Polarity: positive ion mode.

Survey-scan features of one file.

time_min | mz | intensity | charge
14.10 | 241.877 | 1.9e1 | -
14.12 | 225.040 | 2.5e1 | -
14.13 | 113.020 | 3.0e1 | -
14.14 | 457.211 | 3.1e1 | -
14.14 | 182.960 | 3.1e1 | -
14.14 | 101.076 | 2.7e1 | -
14.14 | 435.053 | 2.4e1 | -
14.15 | 333.138 | 8.8e1 | -
14.15 | 610.329 | 5.5e1 | 1
14.15 | 109.107 | 3.3e1 | -
14.16 | 223.161 | 3.0e1 | -
14.16 | 112.518 | 2.6e1 | -
14.16 | 715.259 | 2.0e1 | -
14.16 | 261.213 | 8.4e1 | -
14.16 | 235.168 | 2.8e1 | -
14.17 | 270.088 | 6.4e1 | -
14.18 | 1046.527 | 7.5e1 | -
14.18 | 483.247 | 4.7e1 | -
14.19 | 223.983 | 2.2e1 | -
14.19 | 650.369 | 2.1e1 | -
14.19 | 779.407 | 1.8e1 | -
14.19 | 571.213 | 1.8e1 | -
14.20 | 726.350 | 3.6e1 | -
14.20 | 115.967 | 1.9e1 | -
14.21 | 814.335 | 6.5e1 | -
14.21 | 849.231 | 2.2e1 | -
14.21 | 165.988 | 1.6e1 | -
14.22 | 738.868 | 6.2e1 | -
14.22 | 867.246 | 4.1e1 | 1
14.22 | 1097.075 | 3.3e1 | -
14.22 | 831.251 | 3.1e1 | -
14.22 | 702.401 | 2.1e1 | -
14.22 | 768.810 | 1.6e1 | -
14.22 | 273.074 | 5.8e1 | -
14.22 | 708.346 | 5.2e1 | -
14.22 | 1438.801 | 2.7e1 | -
14.23 | 749.372 | 7.5e1 | 1
14.23 | 765.333 | 6.5e1 | -
14.23 | 649.360 | 5.6e1 | -
14.23 | 1451.268 | 3.3e1 | -
14.23 | 1253.525 | 3.2e1 | -
14.23 | 1145.596 | 2.7e1 | -
14.23 | 1094.063 | 2.1e1 | -
14.23 | 1422.792 | 2.0e1 | -
14.23 | 1350.475 | 1.9e1 | -
14.23 | 488.305 | 1.8e1 | -
14.23 | 223.987 | 1.4e1 | -
14.24 | 336.248 | 7.8e1 | -
14.24 | 749.361 | 7.1e1 | -
14.24 | 769.327 | 4.8e1 | -
14.24 | 798.471 | 4.5e1 | 1
14.24 | 816.326 | 4.1e1 | -
14.24 | 253.179 | 3.6e1 | -
14.24 | 1446.790 | 3.4e1 | -
14.24 | 141.983 | 3.0e1 | -
14.24 | 434.230 | 2.6e1 | -
14.24 | 653.249 | 2.6e1 | -
14.24 | 407.259 | 2.3e1 | -
14.24 | 182.961 | 2.3e1 | -
14.24 | 1960.937 | 1.6e1 | -
14.24 | 616.791 | 1.5e1 | -
14.25 | 513.362 | 6.2e1 | -
14.25 | 312.253 | 5.3e1 | -
14.25 | 386.173 | 4.4e1 | -
14.25 | 1097.066 | 3.2e1 | -
14.25 | 1008.433 | 1.9e1 | -
14.26 | 807.333 | 5.8e1 | -
14.26 | 808.324 | 2.3e1 | -
14.26 | 665.351 | 2.2e1 | -
14.26 | 1010.432 | 2.1e1 | -
14.27 | 561.300 | 6.1e1 | -
14.27 | 1439.813 | 2.9e1 | -
14.27 | 1731.788 | 2.7e1 | -
14.27 | 115.972 | 2.0e1 | -
14.27 | 815.338 | 7.6e1 | 1
14.27 | 768.326 | 6.0e1 | -
14.27 | 562.291 | 5.0e1 | -
14.27 | 624.275 | 3.8e1 | -
14.28 | 383.233 | 8.3e1 | -
14.28 | 582.361 | 6.4e1 | -
14.28 | 1215.619 | 4.7e1 | -
14.28 | 631.357 | 3.6e1 | -
14.28 | 1247.530 | 2.9e1 | -
14.28 | 354.265 | 2.2e1 | -
14.29 | 352.308 | 4.7e1 | -
14.29 | 365.232 | 3.6e1 | -
14.29 | 632.357 | 3.0e1 | -
14.29 | 656.346 | 2.7e1 | -
14.29 | 233.150 | 2.6e1 | -
14.29 | 261.220 | 2.6e1 | -
14.30 | 245.219 | 7.8e1 | -
14.30 | 449.237 | 7.6e1 | -
14.30 | 573.358 | 7.4e1 | -
14.30 | 893.391 | 7.3e1 | -
14.30 | 317.198 | 6.2e1 | -
14.30 | 894.376 | 4.6e1 | -
14.30 | 895.370 | 4.4e1 | 1
14.30 | 654.370 | 2.9e1 | -
14.30 | 181.124 | 2.8e1 | -
14.30 | 468.233 | 2.5e1 | -
14.31 | 673.370 | 8.7e1 | -
14.31 | 139.992 | 8.3e1 | -
14.31 | 597.351 | 6.2e1 | -
14.31 | 377.244 | 3.7e1 | -
14.31 | 589.341 | 1.8e1 | -
14.32 | 574.357 | 5.1e1 | -
14.32 | 650.374 | 3.1e1 | -
14.32 | 587.380 | 1.5e1 | -
14.33 | 542.158 | 5.0e1 | -
14.33 | 598.365 | 4.3e1 | -
14.33 | 315.188 | 1.8e1 | -
14.33 | 537.161 | 6.8e1 | -
14.33 | 184.985 | 5.1e1 | -
14.33 | 101.075 | 2.9e1 | -
14.33 | 641.056 | 2.0e1 | -
14.33 | 443.304 | 1.7e1 | -
14.34 | 302.961 | 3.4e1 | -
14.34 | 112.521 | 2.8e1 | -
14.35 | 291.112 | 2.9e1 | -
14.35 | 1043.348 | 2.9e1 | -
14.35 | 685.076 | 2.6e1 | -
14.35 | 968.450 | 2.4e1 | -
14.35 | 918.433 | 1.7e1 | -
14.37 | 780.269 | 3.4e1 | -
14.37 | 158.969 | 1.8e1 | -
14.37 | 545.154 | 1.6e1 | -
14.37 | 1078.300 | 1.5e1 | -
14.38 | 1019.364 | 4.9e1 | -
14.38 | 536.148 | 4.9e1 | -
14.38 | 539.658 | 3.7e1 | -
14.38 | 417.214 | 2.3e1 | -
14.38 | 112.525 | 2.1e1 | -
14.38 | 779.274 | 2.0e1 | -
14.38 | 1123.285 | 1.8e1 | -
14.38 | 1024.377 | 5.2e1 | -
14.38 | 143.965 | 5.1e1 | -
14.38 | 1505.569 | 4.3e1 | -
14.38 | 639.076 | 4.2e1 | -
14.38 | 781.265 | 3.2e1 | -
14.38 | 528.296 | 2.5e1 | -
14.39 | 269.087 | 3.7e1 | -
14.39 | 512.693 | 3.2e1 | -
14.39 | 493.194 | 3.1e1 | -
14.39 | 521.206 | 2.8e1 | -
14.39 | 745.405 | 2.1e1 | -
14.40 | 510.192 | 3.0e1 | -
14.40 | 781.756 | 2.7e1 | -
14.40 | 501.192 | 2.0e1 | -
14.41 | 537.153 | 7.4e1 | 1
14.41 | 542.150 | 5.7e1 | -
14.41 | 641.069 | 3.1e1 | -
14.41 | 1121.292 | 2.0e1 | -
14.41 | 1507.567 | 1.9e1 | -
14.42 | 503.187 | 6.2e1 | -
14.42 | 1505.597 | 3.7e1 | -
14.42 | 1122.279 | 2.0e1 | -
14.42 | 780.770 | 2.0e1 | -
14.42 | 809.226 | 1.8e1 | -
14.42 | 1010.425 | 1.8e1 | -
14.42 | 1051.326 | 1.4e1 | -
14.43 | 468.424 | 2.0e1 | -
14.43 | 578.157 | 6.6e1 | -
14.43 | 502.695 | 5.3e1 | -
14.43 | 101.079 | 2.3e1 | -
14.43 | 223.989 | 2.2e1 | -
14.43 | 304.957 | 2.2e1 | -
14.43 | 493.693 | 1.8e1 | -
14.43 | 1077.290 | 1.8e1 | -
14.43 | 969.432 | 1.7e1 | -
14.44 | 599.358 | 4.7e1 | -
14.44 | 1009.419 | 3.5e1 | -
14.45 | 270.588 | 7.0e1 | -
14.45 | 139.993 | 5.7e1 | -
14.45 | 639.069 | 4.3e1 | -
14.45 | 291.100 | 3.6e1 | -
14.45 | 607.136 | 2.0e1 | -
14.45 | 779.757 | 1.7e1 | -
14.45 | 622.581 | 1.5e1 | -
14.46 | 302.964 | 5.2e1 | -
14.46 | 600.365 | 3.4e1 | -
14.46 | 527.210 | 3.4e1 | -
14.46 | 269.084 | 3.0e1 | -
14.47 | 269.089 | 3.1e1 | -
14.47 | 544.138 | 1.5e1 | -
14.48 | 290.600 | 7.5e1 | -
14.48 | 947.456 | 7.4e1 | -
14.48 | 989.435 | 4.8e1 | -
14.49 | 1024.363 | 3.7e1 | -
14.49 | 578.531 | 1.5e1 | -
14.49 | 433.212 | 3.7e1 | -
14.49 | 485.266 | 2.2e1 | -
14.49 | 521.182 | 1.4e1 | -
14.50 | 731.379 | 3.2e1 | -
14.50 | 243.882 | 2.8e1 | -
14.50 | 492.424 | 1.9e1 | -
14.50 | 590.520 | 1.8e1 | -
14.50 | 284.901 | 1.4e1 | -
14.51 | 140.998 | 2.8e1 | -
14.51 | 154.970 | 1.4e1 | -
14.52 | 543.151 | 3.7e1 | -
